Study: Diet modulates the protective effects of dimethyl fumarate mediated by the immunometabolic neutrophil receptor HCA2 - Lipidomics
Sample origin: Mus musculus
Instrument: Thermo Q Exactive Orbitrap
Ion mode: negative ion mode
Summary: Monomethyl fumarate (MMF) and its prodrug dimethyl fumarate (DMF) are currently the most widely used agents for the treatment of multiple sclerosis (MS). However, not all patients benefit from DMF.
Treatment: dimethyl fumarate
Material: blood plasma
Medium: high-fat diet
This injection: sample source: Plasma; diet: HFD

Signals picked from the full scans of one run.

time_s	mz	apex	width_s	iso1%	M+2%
809	920.649	4.6e5	12	59	18
809	896.688	2.2e5	12	59	-
809	722.517	1.9e5	12	43	-
809	1381.863	1.5e5	12	76	34
809	790.579	9.2e4	10	-	-
809	1449.851	8.1e4	10	78	34
809	1100.841	6.1e4	12	72	-
809	1042.567	5.5e4	12	-	-
809	866.677	4.9e4	10	55	-
809	1004.624	4.7e4	18	55	-
809	1008.674	4.3e4	8	-	-
809	824.471	4.1e4	80	-	-
809	812.585	3.8e4	20	-	-
812	1494.911	2.0e5	13	80	36
812	988.637	1.2e5	12	60	-
812	918.664	7.8e4	20	-	-
812	936.636	6.1e4	18	69	-
812	665.506	4.1e4	88	-	-
812	1088.604	4.0e4	31	51	-
812	1056.625	3.8e4	8	-	-
812	1102.546	3.7e4	33	-	-
814	894.666	1.6e5	20	60	-
814	786.570	1.4e5	15	49	-
814	529.465	1.3e5	11	39	-
814	916.651	6.6e4	20	65	-
814	802.489	6.0e4	91	47	-
814	612.560	4.7e4	12	41	-
814	748.534	4.5e4	13	-	-
814	1034.559	4.2e4	54	-	-
815	666.512	5.2e5	173	40	-
815	525.434	4.3e4	18	-	-
817	764.564	2.0e5	14	47	15
817	734.501	1.3e5	102	40	-
817	1034.740	7.0e4	12	49	-
817	1120.547	6.1e4	16	-	-
817	892.458	4.3e4	77	-	-
817	1324.506	4.3e4	20	-	-
817	1280.570	4.0e4	16	-	-
817	1215.553	3.8e4	18	-	-
817	1147.570	3.7e4	19	-	-
817	1606.492	3.6e4	11	69	-
819	862.601	5.8e5	18	52	-
819	1062.591	4.1e5	20	59	20
819	1130.578	3.2e5	19	57	18
819	1198.566	2.3e5	19	59	24
819	1266.552	1.8e5	16	60	-
819	1334.539	1.3e5	16	58	25
819	930.589	1.3e5	16	50	19
819	1402.526	9.3e4	19	60	-
819	1052.553	6.5e4	55	-	-
819	1470.515	6.4e4	14	66	33
819	1066.565	6.0e4	14	61	-
819	1538.503	4.7e4	16	75	-
819	1079.582	4.2e4	28	-	-
819	1134.554	4.0e4	16	65	-
821	609.560	4.6e5	12	42	10
821	563.554	2.4e5	14	35	-
821	626.551	1.4e5	12	41	-
821	794.575	9.9e4	14	54	20
821	599.532	9.4e4	12	48	-
821	896.642	9.1e4	18	-	-
821	998.577	7.0e4	16	60	-
821	854.633	5.9e4	14	-	-
821	888.628	5.6e4	14	-	-
821	1188.533	5.2e4	19	-	-
821	805.648	5.2e4	18	-	-
821	653.587	4.6e4	8	-	-
821	1256.518	4.1e4	20	-	-
823	846.567	4.7e5	13	47	12
823	914.555	2.6e5	14	47	-
823	982.543	2.2e5	14	52	-
823	1050.531	1.5e5	14	51	-
823	1118.518	9.4e4	14	68	-
823	1186.506	7.4e4	12	69	-
823	1254.491	5.9e4	11	-	-
823	1079.651	4.5e4	13	-	-
823	800.612	4.4e4	17	-	-
825	875.690	4.4e5	16	55	17
825	890.633	3.0e5	18	55	31
825	943.678	1.0e5	16	60	-
825	1011.666	6.1e4	19	57	-
825	815.668	4.3e4	18	-	-
828	904.573	2.3e5	14	57	-
828	972.561	1.2e5	14	55	-
828	1040.549	9.5e4	14	62	-
828	1355.846	6.5e4	16	83	-
828	1108.537	6.1e4	14	65	-
828	958.621	5.0e4	18	53	-
828	1176.524	3.9e4	9	-	-
830	911.652	8.4e5	17	52	14
830	780.640	6.3e5	12	48	12
830	783.642	5.1e5	15	59	15
830	979.640	4.8e5	17	53	17
830	1047.628	3.4e5	17	60	19
830	754.579	2.8e5	14	41	11
830	1115.615	2.4e5	19	64	20
830	816.617	2.2e5	14	46	33
830	1183.603	1.6e5	20	59	20
830	870.673	1.3e5	9	60	-
830	894.627	1.3e5	14	53	-
830	1251.589	1.1e5	20	62	25
830	1319.578	7.9e4	20	63	-
830	1646.979	7.5e4	14	86	-
830	1510.904	7.0e4	14	100	51
830	1570.880	6.0e4	10	176	-
830	1387.567	6.0e4	23	50	-
830	822.568	5.6e4	13	-	-
830	668.520	5.0e4	95	-	-
830	1387.874	5.0e4	11	-	-
830	1707.353	4.9e4	9	-	-
830	762.568	4.7e4	15	-	-
830	858.930	4.7e4	14	-	-
830	636.597	4.1e4	15	-	-
830	970.619	3.9e4	10	-	-
830	1455.555	3.8e4	20	72	-
832	1604.869	7.2e5	15	97	47
832	1672.857	3.3e5	15	99	50
832	1008.724	2.1e5	14	54	22
832	1469.397	2.0e5	9	45	-
832	1740.847	1.5e5	15	78	42
832	1537.385	1.5e5	9	46	-
832	1503.390	1.2e5	10	96	-
832	932.710	1.0e5	9	50	-
832	962.720	9.5e4	10	56	-
832	1605.371	9.4e4	9	57	-
832	892.924	8.6e4	15	87	-
832	960.912	8.5e4	15	101	-
832	994.906	7.4e4	12	84	-
832	1550.896	7.3e4	16	94	43
832	1808.832	7.2e4	15	120	50
832	993.656	7.0e4	21	54	-
832	1061.643	6.9e4	25	52	-
832	1076.713	5.9e4	12	60	-
832	1618.889	5.5e4	15	96	-
832	1673.361	5.4e4	9	-	-
832	1639.364	5.3e4	10	115	-
832	1594.839	4.4e4	16	79	76
832	1662.831	4.1e4	10	83	98
832	1526.849	3.7e4	10	94	-
832	367.226	3.6e4	10	-	-
832	921.904	3.6e4	9	-	-
835	888.683	8.2e5	12	56	19
835	857.680	3.5e5	29	50	-
835	956.671	2.0e5	12	53	16
835	878.653	1.9e5	12	54	39
835	610.581	1.6e5	12	40	-
835	656.587	1.2e5	12	44	-
835	925.668	1.1e5	27	-	-
835	926.918	1.0e5	16	91	-
835	905.673	9.1e4	12	78	-
835	1024.660	6.5e4	14	52	-
835	1028.900	5.7e4	10	87	-
835	1686.876	4.8e4	14	79	-
835	698.517	3.6e4	10	-	-
836	1452.900	1.6e5	14	73	41
836	1265.607	3.7e4	23	-	-
838	714.608	5.7e4	9	-	-
838	1220.812	5.2e4	11	-	-
838	856.572	4.5e4	13	66	-
838	668.604	4.5e4	9	-	-
840	849.675	4.5e5	16	55	15
840	828.598	3.4e5	11	55	-
840	788.585	2.9e5	13	45	24
840	820.612	1.9e5	19	45	18
840	917.662	1.1e5	16	-	-
840	896.584	9.2e4	13	45	-
840	1053.639	5.3e4	14	66	-
840	1032.560	3.7e4	11	-	-
840	790.546	3.7e4	9	-	-
841	1500.921	3.9e5	14	83	41
841	864.617	2.0e5	18	51	-
841	918.665	1.4e5	16	49	-
841	1050.531	1.3e5	11	-	-
841	873.677	1.2e5	18	54	-
841	1118.518	8.7e4	11	-	-
841	1568.909	6.5e4	11	64	39
841	789.651	6.2e4	13	61	-
841	985.651	5.8e4	16	81	38
841	964.574	4.5e4	11	61	-
841	1322.473	4.0e4	10	-	-
841	932.605	4.0e4	16	63	-
841	1187.510	3.9e4	7	-	-
841	984.551	3.7e4	10	-	-
844	936.636	1.0e5	24	50	-
844	834.568	6.2e4	13	45	-
844	808.626	5.1e4	28	42	-
844	902.556	3.8e4	9	-	-
846	816.661	7.5e5	13	-	-
846	868.649	6.1e5	21	49	14
846	862.668	4.2e5	13	53	16
846	766.580	2.9e5	13	47	11
846	930.656	1.5e5	13	48	-
846	852.638	1.3e5	13	48	44
846	1265.816	8.5e4	14	72	-
846	1004.624	7.5e4	20	52	-
846	1361.552	4.1e4	19	67	-
848	757.626	2.6e5	18	52	12
848	953.625	2.3e5	20	46	16
848	1021.613	1.7e5	20	58	17
848	662.613	9.0e4	14	48	-
